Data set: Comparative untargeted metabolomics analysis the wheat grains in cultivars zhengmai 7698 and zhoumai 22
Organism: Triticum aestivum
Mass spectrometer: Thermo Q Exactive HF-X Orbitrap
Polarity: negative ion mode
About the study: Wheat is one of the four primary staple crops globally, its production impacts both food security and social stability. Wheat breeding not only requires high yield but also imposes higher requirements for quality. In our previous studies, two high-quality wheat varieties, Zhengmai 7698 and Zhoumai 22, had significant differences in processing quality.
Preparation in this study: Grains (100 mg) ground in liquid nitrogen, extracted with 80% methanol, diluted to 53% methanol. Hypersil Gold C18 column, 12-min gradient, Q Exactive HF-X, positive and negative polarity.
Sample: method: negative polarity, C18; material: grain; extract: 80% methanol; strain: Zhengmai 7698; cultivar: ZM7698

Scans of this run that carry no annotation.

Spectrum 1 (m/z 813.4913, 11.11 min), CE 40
**very strong** 70.0594, 83.8847, 120.9126, 300.9640, 301.0075, 710.8773

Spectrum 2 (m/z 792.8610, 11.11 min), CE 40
**very strong** 301.0013
**strong** 61.0653, 112.9855, 709.7333
**medium** 60.9331, 66.0516, 85.0788

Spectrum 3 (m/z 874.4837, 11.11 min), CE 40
**very strong** 300.9688, 301.0128, 710.1100
**strong** 102.9815, 150.1451, 257.2179, 279.2345, 709.9807

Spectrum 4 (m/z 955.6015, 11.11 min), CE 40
**very strong** 295.2326, 300.9769
**strong** 107.0583, 279.2372, 379.9967, 403.2097, 662.1039, 673.6293, 709.6758

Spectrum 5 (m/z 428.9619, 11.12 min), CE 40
**very strong** 89.0233, 157.0109, 300.9882
**strong** 112.9853, 225.0013
**medium** 91.9969, 162.9264

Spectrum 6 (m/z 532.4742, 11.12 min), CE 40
**very strong** 532.4739
**strong** 300.9968
**medium** 162.0432, 225.2255, 278.2537, 306.2489, 435.5187
**weak** 112.0771, 141.1155, 306.9914

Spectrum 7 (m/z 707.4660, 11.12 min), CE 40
**very strong** 277.2204, 279.2340, 300.9913
**strong** 55.0170, 197.9653, 310.0197

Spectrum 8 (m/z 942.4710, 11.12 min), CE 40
**very strong** 300.9972
**strong** 279.2348, 710.3336, 738.5144
**medium** 298.1504

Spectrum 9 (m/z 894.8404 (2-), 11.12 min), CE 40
**very strong** 214.1331
**strong** 300.9934
**medium** 125.6499, 237.0844, 736.2347

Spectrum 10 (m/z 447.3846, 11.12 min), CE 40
**very strong** 174.9554, 447.3871
**strong** 146.9601, 242.9430, 300.9990
**weak** 118.9663, 120.8909, 225.0099, 293.8453, 310.9325

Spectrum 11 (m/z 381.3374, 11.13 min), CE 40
**very strong** 381.3377
**strong** 216.2146, 300.9984
**medium** 144.9978, 146.9618, 174.9567, 335.3347, 363.7686

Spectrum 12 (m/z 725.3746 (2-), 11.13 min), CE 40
**very strong** 112.9845
**strong** 180.9717, 221.6260, 248.9610, 300.9926, 316.9474, 384.9366
**medium** 125.9282, 221.6485, 452.9220

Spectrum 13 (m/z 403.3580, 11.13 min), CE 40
**very strong** 403.3585
**medium** 115.9197, 130.9433, 300.9765, 361.3490
**weak** 81.0334, 100.9325, 198.9313, 301.0174, 359.3720

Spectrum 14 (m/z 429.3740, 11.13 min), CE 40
**very strong** 429.3755
**strong** 89.0232, 157.0109, 300.9752
**medium** 112.9850, 224.9998, 301.0173
**weak** 108.9484, 158.9511, 181.1360

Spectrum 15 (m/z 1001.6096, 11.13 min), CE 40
**very strong** 279.2336
**strong** 78.9584, 280.2368, 300.9717, 301.0154
**medium** 92.0284, 152.9970, 396.2348, 711.7501, 790.2007

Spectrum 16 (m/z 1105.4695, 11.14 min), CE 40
**very strong** 213.7899
**strong** 300.9737
**medium** 109.9229, 126.1119, 143.0422, 200.9801, 213.7651, 260.3281, 585.8945, 961.0424

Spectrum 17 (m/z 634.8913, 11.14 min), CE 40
**very strong** 300.9791
**strong** 71.0078, 294.9576, 301.0428, 422.3205

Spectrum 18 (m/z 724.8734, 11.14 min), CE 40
**very strong** 112.9857, 300.9804
**strong** 248.9621, 316.9506, 675.2184, 710.2873, 722.2776
**medium** 134.0676, 274.9363

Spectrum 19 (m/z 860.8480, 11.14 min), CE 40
**very strong** 214.1803
**strong** 214.1543, 300.9953
**medium** 74.9684

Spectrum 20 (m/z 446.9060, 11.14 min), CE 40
**very strong** 174.9554
**strong** 146.9602, 242.9433
**medium** 301.0033
**weak** 97.9570, 159.0905, 310.9316, 354.7159

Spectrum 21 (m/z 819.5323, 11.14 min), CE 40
**very strong** 213.8204
**strong** 213.7940, 277.2201, 300.9954
**medium** 279.2369, 694.4783

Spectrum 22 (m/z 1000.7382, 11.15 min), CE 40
**very strong** 279.2332, 1000.7404
**strong** 78.9579
**medium** 152.9958, 300.9726, 301.0149
**weak** 96.9691, 407.7553, 610.5447, 931.6772

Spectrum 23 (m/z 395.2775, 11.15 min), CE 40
**very strong** 327.2906
**strong** 281.2851, 395.2733
**medium** 300.9741
**weak** 102.9490, 146.9389, 190.9297, 279.2734, 301.0158, 327.2487

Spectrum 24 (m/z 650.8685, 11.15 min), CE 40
**very strong** 300.9678, 301.0119
**strong** 174.9568, 241.1265, 335.3150, 368.9831, 555.1148

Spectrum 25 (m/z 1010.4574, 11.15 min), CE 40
**very strong** 300.9831
**strong** 279.2365, 711.9276
**medium** 125.0054, 147.0758, 183.8007, 254.9498

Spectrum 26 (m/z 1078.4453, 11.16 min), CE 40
**very strong** 300.9685, 301.0120, 710.5859
**strong** 221.7912, 357.6809, 508.4379, 623.9127, 758.9026, 854.1251, 912.1273

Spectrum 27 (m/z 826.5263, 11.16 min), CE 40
**very strong** 300.9858
**strong** 197.0890, 710.5145, 710.6299
**medium** 156.9555, 353.9192, 383.7303, 578.0861, 625.8137

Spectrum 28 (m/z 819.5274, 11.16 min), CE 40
**very strong** 301.0019
**strong** 68.0030, 89.9938, 172.9144, 247.0550, 300.9419, 811.6779

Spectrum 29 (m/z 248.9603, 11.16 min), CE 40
**very strong** 112.9845
**medium** 180.9725
**weak** 112.9605

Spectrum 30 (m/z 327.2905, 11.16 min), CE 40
**very strong** 327.2907
**strong** 281.2852
**weak** 55.0175, 253.2531, 277.2537, 279.2698, 281.2102, 300.9566, 300.9987, 309.2804
